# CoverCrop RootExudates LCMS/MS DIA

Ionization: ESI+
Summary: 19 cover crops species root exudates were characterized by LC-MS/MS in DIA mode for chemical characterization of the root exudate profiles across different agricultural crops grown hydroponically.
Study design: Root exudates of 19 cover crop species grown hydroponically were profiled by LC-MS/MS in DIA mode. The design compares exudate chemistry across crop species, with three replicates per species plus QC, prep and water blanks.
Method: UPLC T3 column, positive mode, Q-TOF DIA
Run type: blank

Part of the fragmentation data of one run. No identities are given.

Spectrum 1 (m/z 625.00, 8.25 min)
[
> 84.960	100%
> 337.104	100%
> 279.094	76%
> 201.046	70%
> 333.204	52%
> 335.219	32%
> 100.076	24%
> 98.964	23%
> 301.075	20%
> 441.226	18%
]

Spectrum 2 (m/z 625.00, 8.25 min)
[
> 337.105	100%
> 84.960	93%
> 279.093	73%
> 201.047	59%
> 333.204	39%
> 335.221	32%
> 100.076	21%
> 301.077	21%
> 338.109	17%
> 97.970	17%
]

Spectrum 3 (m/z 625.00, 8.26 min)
[
> 337.104	100%
> 84.960	84%
> 279.094	61%
> 201.046	53%
> 333.204	34%
> 335.220	28%
> 100.076	22%
> 301.075	18%
> 98.962	15%
> 337.236	14%
]

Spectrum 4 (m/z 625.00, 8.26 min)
[
> 84.960	100%
> 337.106	98%
> 279.094	60%
> 201.047	59%
> 333.204	34%
> 335.218	23%
> 337.235	22%
> 100.075	21%
> 301.077	19%
> 413.287	18%
]

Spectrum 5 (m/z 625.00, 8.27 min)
[
> 84.960	100%
> 279.094	73%
> 337.105	69%
> 201.047	64%
> 335.220	33%
> 337.236	31%
> 333.205	27%
> 100.076	22%
> 413.288	18%
> 301.075	18%
]

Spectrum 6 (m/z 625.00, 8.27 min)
[
> 84.960	100%
> 279.093	73%
> 201.046	71%
> 337.105	55%
> 337.235	46%
> 333.203	35%
> 335.220	28%
> 100.076	25%
> 301.076	22%
> 98.961	21%
]

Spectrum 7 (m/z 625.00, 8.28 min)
[
> 84.960	100%
> 201.047	75%
> 279.094	69%
> 337.235	59%
> 333.204	35%
> 335.220	32%
> 100.076	28%
> 337.105	28%
> 98.962	23%
> 319.225	21%
]

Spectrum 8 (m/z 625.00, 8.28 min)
[
> 84.960	100%
> 279.095	66%
> 337.235	58%
> 201.047	58%
> 335.219	34%
> 333.205	30%
> 98.962	24%
> 100.076	22%
> 319.225	21%
> 321.240	20%
]

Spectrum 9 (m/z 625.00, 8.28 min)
[
> 84.960	100%
> 279.093	66%
> 201.046	61%
> 337.234	48%
> 333.204	30%
> 100.076	28%
> 335.218	24%
> 321.242	21%
> 301.076	20%
> 98.961	20%
]

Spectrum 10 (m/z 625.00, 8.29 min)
[
> 84.960	100%
> 279.094	74%
> 201.047	69%
> 337.236	51%
> 100.077	30%
> 335.219	28%
> 333.203	24%
> 319.226	22%
> 301.076	22%
> 98.963	20%
]

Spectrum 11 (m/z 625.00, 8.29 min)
[
> 84.960	100%
> 279.094	72%
> 201.047	68%
> 335.218	35%
> 337.234	34%
> 100.076	33%
> 485.252	33%
> 319.226	26%
> 333.204	25%
> 573.303	23%
]

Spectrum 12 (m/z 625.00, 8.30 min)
[
> 84.960	100%
> 279.094	84%
> 201.047	75%
> 485.251	62%
> 100.076	30%
> 335.219	30%
> 333.204	27%
> 319.225	24%
> 301.076	24%
> 573.306	23%
]

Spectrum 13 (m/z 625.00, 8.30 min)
[
> 84.960	100%
> 485.252	75%
> 201.047	68%
> 279.094	63%
> 335.219	31%
> 573.306	29%
> 319.225	28%
> 100.076	26%
> 333.204	26%
> 321.239	20%
]

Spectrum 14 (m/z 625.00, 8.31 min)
[
> 84.960	100%
> 485.251	89%
> 279.094	75%
> 201.046	71%
> 100.076	29%
> 335.219	29%
> 301.076	24%
> 333.205	23%
> 98.962	21%
> 319.224	20%
]

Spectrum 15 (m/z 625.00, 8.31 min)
[
> 84.960	100%
> 485.252	78%
> 279.093	70%
> 201.047	66%
> 333.205	26%
> 335.220	26%
> 319.225	25%
> 98.963	24%
> 100.077	22%
> 321.241	22%
]

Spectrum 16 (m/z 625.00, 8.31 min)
[
> 84.960	100%
> 279.095	72%
> 201.047	71%
> 485.252	60%
> 335.220	28%
> 100.076	25%
> 333.205	22%
> 319.224	21%
> 321.241	20%
> 98.961	19%
]

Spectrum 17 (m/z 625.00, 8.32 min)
[
> 84.960	100%
> 279.094	75%
> 201.046	63%
> 485.253	36%
> 335.219	29%
> 100.076	27%
> 301.078	26%
> 319.225	24%
> 321.239	21%
> 333.205	21%
]

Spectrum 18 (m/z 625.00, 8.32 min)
[
> 84.960	100%
> 279.094	61%
> 201.047	54%
> 335.220	27%
> 321.240	22%
> 319.225	21%
> 333.205	20%
> 98.963	20%
> 100.076	17%
> 485.253	17%
]

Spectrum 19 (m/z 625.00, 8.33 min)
[
> 84.960	100%
> 279.094	69%
> 201.046	60%
> 335.220	30%
> 301.076	25%
> 100.076	23%
> 333.204	22%
> 319.225	21%
> 98.963	21%
> 321.240	20%
]

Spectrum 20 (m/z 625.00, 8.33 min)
[
> 84.960	100%
> 279.095	76%
> 201.047	73%
> 335.219	30%
> 319.226	26%
> 321.240	23%
> 100.077	23%
> 333.205	21%
> 301.076	20%
> 98.963	19%
]

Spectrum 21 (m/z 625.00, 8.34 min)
[
> 84.960	100%
> 279.093	71%
> 201.047	61%
> 335.219	29%
> 617.329	26%
> 301.076	25%
> 100.076	25%
> 321.241	23%
> 98.962	21%
> 319.224	20%
]

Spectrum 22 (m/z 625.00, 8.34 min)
[
> 84.960	100%
> 201.047	86%
> 279.094	84%
> 335.219	37%
> 617.330	36%
> 301.076	26%
> 319.226	24%
> 321.240	24%
> 100.076	22%
> 98.962	21%
]

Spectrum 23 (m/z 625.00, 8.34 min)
[
> 84.960	100%
> 279.095	66%
> 201.046	62%
> 617.331	39%
> 335.219	26%
> 529.279	25%
> 301.075	23%
> 321.240	23%
> 319.225	21%
> 333.203	21%
]

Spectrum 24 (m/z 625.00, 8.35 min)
[
> 84.959	100%
> 279.093	70%
> 201.047	66%
> 529.278	54%
> 335.219	35%
> 617.330	32%
> 333.204	24%
> 321.240	22%
> 98.962	22%
> 100.075	21%
]

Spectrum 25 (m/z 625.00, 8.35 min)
[
> 529.277	100%
> 84.960	98%
> 201.046	78%
> 279.094	65%
> 335.220	36%
> 100.076	27%
> 617.330	26%
> 301.077	24%
> 319.224	24%
> 321.241	22%
]

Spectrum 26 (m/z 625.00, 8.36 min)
[
> 529.278	100%
> 84.960	73%
> 279.095	53%
> 201.047	49%
> 321.239	25%
> 335.220	24%
> 100.076	20%
> 530.281	20%
> 319.226	17%
> 333.204	16%
]

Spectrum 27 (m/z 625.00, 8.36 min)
[
> 529.277	100%
> 84.960	71%
> 201.047	52%
> 279.092	49%
> 335.218	26%
> 530.282	23%
> 321.240	19%
> 319.225	18%
> 333.204	16%
> 100.076	16%
]

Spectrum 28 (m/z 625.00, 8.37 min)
[
> 529.277	100%
> 84.960	83%
> 279.095	67%
> 201.046	54%
> 321.240	23%
> 335.219	23%
> 100.076	21%
> 333.205	20%
> 98.962	20%
> 319.225	19%
]

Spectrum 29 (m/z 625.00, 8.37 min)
[
> 84.960	100%
> 529.277	79%
> 201.047	68%
> 279.093	65%
> 100.076	29%
> 335.219	28%
> 98.963	24%
> 301.075	23%
> 412.322	22%
> 321.239	22%
]

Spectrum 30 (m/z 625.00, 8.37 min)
[
> 84.960	100%
> 201.047	66%
> 412.322	65%
> 279.094	60%
> 529.280	51%
> 100.076	36%
> 335.219	33%
> 321.240	27%
> 319.224	27%
> 98.963	21%
]

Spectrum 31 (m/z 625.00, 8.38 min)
[
> 412.322	100%
> 84.960	90%
> 279.093	64%
> 201.047	63%
> 335.220	31%
> 413.325	28%
> 100.076	27%
> 529.276	22%
> 321.241	22%
> 319.226	21%
]

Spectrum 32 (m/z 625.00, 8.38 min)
[
> 412.321	100%
> 84.960	59%
> 201.047	41%
> 279.094	41%
> 413.325	25%
> 335.220	20%
> 100.076	17%
> 321.241	16%
> 319.225	15%
> 333.202	12%
]

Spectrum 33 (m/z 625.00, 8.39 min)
[
> 412.321	100%
> 84.960	49%
> 201.047	37%
> 279.094	35%
> 413.326	27%
> 335.221	18%
> 319.225	15%
> 100.077	15%
> 321.241	15%
> 333.205	13%
]

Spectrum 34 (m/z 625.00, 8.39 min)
[
> 412.321	100%
> 84.960	64%
> 279.094	45%
> 201.046	45%
> 413.325	23%
> 321.241	22%
> 573.305	20%
> 335.219	20%
> 100.076	18%
> 319.226	17%
]

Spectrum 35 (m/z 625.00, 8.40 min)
[
> 412.320	100%
> 84.960	84%
> 279.094	65%
> 201.047	60%
> 573.304	57%
> 100.077	27%
> 319.224	25%
> 335.218	23%
> 321.239	23%
> 413.325	21%
]

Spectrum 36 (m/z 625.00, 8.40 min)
[
> 573.303	100%
> 84.960	79%
> 412.321	68%
> 279.093	61%
> 201.046	59%
> 574.308	29%
> 321.241	28%
> 100.076	21%
> 335.219	20%
> 333.205	18%
]

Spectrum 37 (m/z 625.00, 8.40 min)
[
> 573.303	100%
> 84.960	59%
> 279.094	49%
> 201.046	46%
> 574.308	27%
> 412.321	22%
> 321.241	19%
> 335.220	19%
> 100.076	17%
> 301.076	15%
]

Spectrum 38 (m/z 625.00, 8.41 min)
[
> 573.303	100%
> 84.960	50%
> 279.095	37%
> 201.047	34%
> 574.307	25%
> 335.220	17%
> 100.077	15%
> 321.239	15%
> 319.226	14%
> 333.205	12%
]

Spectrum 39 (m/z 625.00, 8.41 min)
[
> 573.304	100%
> 84.960	53%
> 279.094	37%
> 201.046	33%
> 574.308	26%
> 321.240	20%
> 100.076	16%
> 335.220	15%
> 319.227	13%
> 291.194	13%
]

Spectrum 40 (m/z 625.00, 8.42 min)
[
> 573.304	100%
> 84.960	61%
> 279.094	46%
> 201.046	42%
> 321.241	27%
> 574.306	24%
> 100.076	18%
> 335.219	17%
> 333.205	16%
> 319.226	16%
]

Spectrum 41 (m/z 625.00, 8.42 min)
[
> 573.303	100%
> 84.960	98%
> 279.093	60%
> 201.046	59%
> 321.241	42%
> 100.076	25%
> 335.218	24%
> 574.309	24%
> 333.206	24%
> 98.962	23%
]

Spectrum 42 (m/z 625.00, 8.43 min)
[
> 84.960	100%
> 279.094	79%
> 201.047	66%
> 573.305	66%
> 321.241	52%
> 100.076	29%
> 319.226	27%
> 335.221	26%
> 301.076	23%
> 98.962	21%
]

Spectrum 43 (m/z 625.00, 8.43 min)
[
> 84.960	100%
> 279.094	74%
> 201.047	62%
> 321.241	42%
> 573.302	27%
> 100.076	26%
> 335.221	24%
> 319.224	23%
> 333.203	21%
> 301.075	20%
]

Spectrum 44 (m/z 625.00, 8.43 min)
[
> 84.960	100%
> 201.046	73%
> 279.094	72%
> 321.240	49%
> 617.331	30%
> 319.224	30%
> 100.076	26%
> 335.219	23%
> 98.963	22%
> 333.203	20%
]

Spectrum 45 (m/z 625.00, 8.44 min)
[
> 84.960	100%
> 279.094	74%
> 617.330	70%
> 201.046	68%
> 321.240	53%
> 100.077	30%
> 319.224	27%
> 335.220	26%
> 98.962	23%
> 333.204	22%
]

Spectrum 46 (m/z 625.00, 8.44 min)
[
> 617.330	100%
> 84.960	79%
> 279.095	52%
> 201.046	48%
> 321.239	41%
> 618.333	27%
> 100.076	18%
> 98.962	18%
> 335.220	17%
> 333.204	17%
]

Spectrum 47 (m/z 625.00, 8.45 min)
[
> 617.330	100%
> 84.960	50%
> 279.094	37%
> 201.047	32%
> 618.333	30%
> 321.240	29%
> 100.076	15%
> 319.226	12%
> 333.203	11%
> 335.221	10%
]

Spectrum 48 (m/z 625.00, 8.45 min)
[
> 617.330	100%
> 84.960	35%
> 618.333	29%
> 201.047	27%
> 279.094	26%
> 321.241	22%
> 100.075	10%
> 319.224	9%
> 333.205	8%
> 301.078	8%
]

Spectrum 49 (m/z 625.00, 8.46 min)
[
> 617.330	100%
> 84.960	34%
> 618.333	30%
> 201.047	28%
> 279.094	25%
> 321.240	22%
> 319.226	12%
> 100.076	11%
> 333.204	8%
> 335.218	8%
]

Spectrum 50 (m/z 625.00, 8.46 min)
[
> 617.329	100%
> 84.960	40%
> 279.094	29%
> 321.242	27%
> 618.335	27%
> 201.047	27%
> 319.225	13%
> 335.220	10%
> 333.205	9%
> 100.076	9%
]

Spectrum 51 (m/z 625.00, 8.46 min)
[
> 617.330	100%
> 84.960	56%
> 279.095	40%
> 201.047	36%
> 321.241	32%
> 618.333	27%
> 100.076	14%
> 319.226	14%
> 98.962	13%
> 333.204	13%
]

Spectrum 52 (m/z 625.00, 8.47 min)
[
> 617.329	100%
> 84.960	79%
> 279.094	61%
> 201.046	60%
> 321.241	51%
> 311.127	35%
> 319.226	27%
> 618.332	23%
> 100.076	22%
> 333.204	19%
]

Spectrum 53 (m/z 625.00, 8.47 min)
[
> 311.127	100%
> 84.959	84%
> 201.047	64%
> 279.094	58%
> 617.330	52%
> 321.240	50%
> 305.110	40%
> 100.076	25%
> 319.226	24%
> 333.206	20%
]

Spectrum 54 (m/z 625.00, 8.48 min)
[
> 311.127	100%
> 305.110	51%
> 279.094	38%
> 599.264	34%
> 201.047	33%
> 84.960	33%
> 321.241	22%
> 136.922	14%
> 142.939	13%
> 100.076	12%
]

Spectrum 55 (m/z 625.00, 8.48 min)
[
> 311.127	100%
> 305.110	54%
> 599.264	53%
> 279.094	23%
> 201.047	23%
> 593.246	21%
> 84.960	16%
> 136.922	13%
> 142.939	12%
> 312.131	12%
]

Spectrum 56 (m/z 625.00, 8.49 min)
[
> 311.127	100%
> 305.110	63%
> 599.263	58%
> 593.247	28%
> 279.093	20%
> 201.047	20%
> 136.921	14%
> 142.939	13%
> 600.266	13%
> 84.960	12%
]

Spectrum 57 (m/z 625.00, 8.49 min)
[
> 311.127	100%
> 305.110	66%
> 599.264	61%
> 593.247	29%
> 279.094	26%
> 201.047	23%
> 136.922	14%
> 600.268	14%
> 142.939	14%
> 312.130	11%
]

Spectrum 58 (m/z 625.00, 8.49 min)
[
> 311.127	100%
> 599.264	64%
> 305.110	63%
> 593.246	30%
> 279.094	27%
> 201.046	25%
> 142.939	15%
> 600.268	14%
> 136.922	13%
> 312.131	11%
]

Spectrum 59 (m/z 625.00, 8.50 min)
[
> 311.127	100%
> 599.264	62%
> 305.110	62%
> 593.246	30%
> 279.094	24%
> 201.047	24%
> 136.922	14%
> 142.939	14%
> 600.267	14%
> 312.130	10%
]

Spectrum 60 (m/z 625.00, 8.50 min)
[
> 311.127	100%
> 305.110	68%
> 599.264	61%
> 593.246	29%
> 201.047	24%
> 279.094	24%
> 142.939	15%
> 136.922	14%
> 600.268	14%
> 312.131	11%
]

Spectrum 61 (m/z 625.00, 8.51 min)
[
> 311.126	100%
> 305.110	66%
> 599.264	63%
> 593.247	29%
> 201.047	21%
> 279.094	21%
> 600.267	15%
> 142.938	14%
> 136.922	14%
> 312.130	11%
]

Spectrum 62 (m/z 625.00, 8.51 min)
[
> 311.127	100%
> 305.110	61%
> 599.263	60%
> 593.246	28%
> 279.094	24%
> 201.046	23%
> 136.922	13%
> 600.268	13%
> 142.939	13%
> 84.960	10%
]

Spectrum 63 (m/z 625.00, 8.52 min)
[
> 311.127	100%
> 305.110	65%
> 599.264	61%
> 593.247	28%
> 279.094	23%
> 201.046	20%
> 142.939	14%
> 136.922	14%
> 600.267	13%
> 84.960	11%
]

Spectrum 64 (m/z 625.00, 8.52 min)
[
> 311.127	100%
> 305.110	61%
> 599.263	58%
> 593.247	27%
> 279.094	22%
> 201.047	21%
> 136.922	14%
> 142.939	14%
> 600.267	13%
> 84.960	12%
]

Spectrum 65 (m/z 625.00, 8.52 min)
[
> 311.126	100%
> 305.110	61%
> 599.263	55%
> 593.246	24%
> 201.047	19%
> 279.094	19%
> 142.939	14%
> 84.960	13%
> 600.267	12%
> 136.921	12%
]

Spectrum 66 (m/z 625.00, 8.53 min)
[
> 311.126	100%
> 305.110	57%
> 599.263	53%
> 593.247	22%
> 279.094	21%
> 201.047	19%
> 142.939	13%
> 84.960	12%
> 600.268	12%
> 136.922	12%
]

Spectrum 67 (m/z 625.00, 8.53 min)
[
> 311.126	100%
> 305.109	55%
> 599.263	55%
> 201.047	22%
> 593.247	22%
> 279.094	21%
> 84.959	15%
> 142.939	13%
> 136.922	13%
> 312.131	12%
]

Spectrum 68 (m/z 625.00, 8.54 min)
[
> 311.126	100%
> 305.110	55%
> 599.264	50%
> 201.046	19%
> 279.093	18%
> 593.247	18%
> 84.960	15%
> 142.939	13%
> 600.267	11%
> 136.922	11%
]

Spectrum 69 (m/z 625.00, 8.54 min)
[
> 311.127	100%
> 305.109	52%
> 599.264	50%
> 279.094	22%
> 201.047	19%
> 593.248	19%
> 84.960	18%
> 142.939	13%
> 600.268	11%
> 136.922	10%
]

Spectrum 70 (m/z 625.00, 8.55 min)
[
> 311.126	100%
> 305.110	52%
> 599.264	48%
> 279.094	23%
> 84.960	21%
> 201.047	20%
> 593.248	16%
> 452.237	14%
> 142.939	14%
> 136.921	11%
]

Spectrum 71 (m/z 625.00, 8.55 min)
[
> 311.127	100%
> 305.110	52%
> 599.265	44%
> 279.094	30%
> 84.960	25%
> 201.046	23%
> 452.238	20%
> 593.250	14%
> 142.939	13%
> 136.922	11%
]

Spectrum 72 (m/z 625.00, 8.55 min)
[
> 311.127	100%
> 305.109	49%
> 599.263	39%
> 279.094	28%
> 84.960	26%
> 201.047	24%
> 452.237	21%
> 200.202	19%
> 321.241	15%
> 142.939	12%
]

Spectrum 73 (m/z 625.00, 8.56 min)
[
> 311.126	100%
> 305.110	44%
> 200.201	36%
> 279.094	35%
> 84.960	34%
> 201.046	34%
> 599.264	30%
> 321.240	20%
> 452.238	20%
> 319.224	14%
]

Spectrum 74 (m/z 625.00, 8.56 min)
[
> 311.127	100%
> 200.201	81%
> 305.110	46%
> 84.960	46%
> 279.094	39%
> 201.047	35%
> 599.264	26%
> 321.241	24%
> 100.076	20%
> 452.236	19%
]

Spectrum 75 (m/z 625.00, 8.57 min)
[
> 84.960	100%
> 200.201	94%
> 311.127	61%
> 279.095	26%
> 100.076	25%
> 201.047	24%
> 305.112	24%
> 474.253	21%
> 98.962	19%
> 321.242	18%
]

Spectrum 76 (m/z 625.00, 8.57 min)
[
> 200.201	100%
> 311.127	57%
> 84.960	45%
> 474.251	36%
> 279.095	35%
> 201.047	34%
> 321.241	22%
> 305.109	21%
> 474.754	21%
> 319.225	19%
]

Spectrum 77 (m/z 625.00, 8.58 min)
[
> 200.201	100%
> 474.251	47%
> 84.960	45%
> 311.127	40%
> 201.047	34%
> 279.094	33%
> 474.754	21%
> 321.241	21%
> 319.225	20%
> 330.337	18%
]

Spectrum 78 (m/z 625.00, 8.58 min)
[
> 200.201	100%
> 474.251	64%
> 84.960	59%
> 279.094	51%
> 201.047	48%
> 311.127	41%
> 474.754	32%
> 330.336	28%
> 321.240	27%
> 319.225	23%
]

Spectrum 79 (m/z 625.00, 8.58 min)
[
> 200.202	100%
> 84.960	83%
> 474.251	76%
> 279.094	52%
> 201.047	51%
> 311.127	43%
> 321.241	42%
> 474.754	39%
> 330.338	39%
> 319.225	35%
]

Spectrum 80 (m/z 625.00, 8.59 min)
[
> 84.960	100%
> 200.201	71%
> 474.252	69%
> 279.094	60%
> 201.047	54%
> 321.241	46%
> 319.226	41%
> 496.264	39%
> 311.129	38%
> 474.753	36%
]

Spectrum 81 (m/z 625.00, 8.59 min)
[
> 84.960	100%
> 496.264	73%
> 201.047	65%
> 279.094	64%
> 321.241	46%
> 319.224	40%
> 200.202	37%
> 474.249	36%
> 496.767	31%
> 311.126	29%
]

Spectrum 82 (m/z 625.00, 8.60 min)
[
> 496.264	100%
> 84.960	79%
> 201.047	59%
> 279.094	58%
> 496.766	49%
> 319.226	37%
> 321.241	35%
> 100.076	31%
> 311.128	28%
> 333.205	25%
]

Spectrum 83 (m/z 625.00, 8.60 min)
[
> 496.263	100%
> 84.960	69%
> 279.094	52%
> 201.047	49%
> 496.765	41%
> 321.241	32%
> 319.226	30%
> 105.071	24%
> 100.076	23%
> 333.204	20%
]

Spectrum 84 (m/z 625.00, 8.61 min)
[
> 496.263	100%
> 84.960	66%
> 496.766	52%
> 279.094	47%
> 201.047	44%
> 321.242	32%
> 319.225	26%
> 105.070	20%
> 100.076	19%
> 333.204	17%
]

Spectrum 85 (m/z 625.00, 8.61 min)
[
> 496.264	100%
> 84.960	68%
> 279.094	63%
> 496.767	60%
> 201.047	52%
> 319.227	36%
> 321.242	36%
> 105.071	27%
> 333.205	24%
> 518.277	24%
]

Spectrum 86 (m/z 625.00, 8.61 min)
[
> 84.960	100%
> 496.263	87%
> 279.094	75%
> 201.046	75%
> 518.277	69%
> 496.766	54%
> 321.240	50%
> 319.226	49%
> 105.070	36%
> 518.779	35%
]

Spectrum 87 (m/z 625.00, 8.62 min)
[
> 518.277	100%
> 84.959	92%
> 279.093	85%
> 201.046	67%
> 496.264	56%
> 518.779	52%
> 430.224	46%
> 319.226	42%
> 321.240	40%
> 343.132	31%
]

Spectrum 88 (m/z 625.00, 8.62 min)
[
> 518.278	100%
> 84.960	64%
> 518.779	53%
> 430.225	52%
> 201.047	45%
> 279.093	43%
> 343.132	30%
> 321.239	29%
> 105.070	29%
> 319.226	28%
]

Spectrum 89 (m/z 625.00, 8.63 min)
[
> 518.276	100%
> 518.778	56%
> 84.960	51%
> 430.224	47%
> 279.093	42%
> 201.047	33%
> 105.070	27%
> 319.225	27%
> 321.240	25%
> 343.132	25%
]

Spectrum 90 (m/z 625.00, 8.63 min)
[
> 518.275	100%
> 84.960	55%
> 518.778	50%
> 430.225	49%
> 279.094	39%
> 201.047	38%
> 321.240	26%
> 343.131	26%
> 105.070	26%
> 319.225	22%
]

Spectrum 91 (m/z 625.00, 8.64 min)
[
> 518.277	100%
> 84.960	57%
> 430.225	49%
> 518.779	47%
> 279.093	43%
> 201.046	38%
> 540.291	35%
> 343.132	34%
> 321.241	34%
> 105.070	28%
]

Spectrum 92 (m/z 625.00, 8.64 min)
[
> 84.960	100%
> 518.278	100%
> 540.289	88%
> 279.094	67%
> 201.047	66%
> 518.779	53%
> 540.792	52%
> 430.227	50%
> 343.132	49%
> 321.240	46%
]

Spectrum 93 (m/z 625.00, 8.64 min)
[
> 540.290	100%
> 84.960	67%
> 452.237	58%
> 279.094	55%
> 540.792	54%
> 201.047	49%
> 518.280	48%
> 343.131	38%
> 321.240	34%
> 105.070	31%
]

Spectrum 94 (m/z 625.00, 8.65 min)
[
> 540.289	100%
> 452.237	73%
> 540.792	60%
> 84.960	54%
> 279.093	38%
> 201.048	35%
> 452.739	32%
> 105.071	31%
> 343.132	29%
> 359.240	25%
]

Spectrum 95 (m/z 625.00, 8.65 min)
[
> 540.291	100%
> 452.238	79%
> 540.792	53%
> 84.960	45%
> 452.739	38%
> 279.094	31%
> 201.047	31%
> 359.240	30%
> 343.132	27%
> 105.069	27%
]

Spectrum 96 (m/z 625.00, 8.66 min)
[
> 452.237	100%
> 540.289	96%
> 84.960	54%
> 540.792	50%
> 452.738	45%
> 359.240	38%
> 201.047	36%
> 279.094	35%
> 105.070	33%
> 343.131	28%
]

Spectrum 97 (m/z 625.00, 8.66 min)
[
> 452.236	100%
> 540.290	83%
> 84.960	60%
> 452.739	50%
> 562.302	49%
> 279.094	47%
> 201.047	43%
> 359.241	42%
> 540.791	41%
> 105.070	34%
]

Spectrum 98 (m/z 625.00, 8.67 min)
[
> 562.303	100%
> 452.238	96%
> 84.960	74%
> 540.290	66%
> 562.805	57%
> 279.094	57%
> 474.252	48%
> 201.046	47%
> 452.738	46%
> 105.071	44%
]

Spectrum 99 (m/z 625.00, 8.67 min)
[
> 562.303	100%
> 474.251	66%
> 562.805	61%
> 84.960	58%
> 452.238	51%
> 279.094	47%
> 201.047	40%
> 474.753	37%
> 105.070	34%
> 343.132	31%
]

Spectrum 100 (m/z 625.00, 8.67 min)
[
> 474.251	100%
> 562.303	98%
> 562.805	56%
> 84.960	56%
> 474.752	49%
> 201.047	33%
> 279.094	32%
> 105.070	31%
> 343.132	24%
> 452.238	23%
]
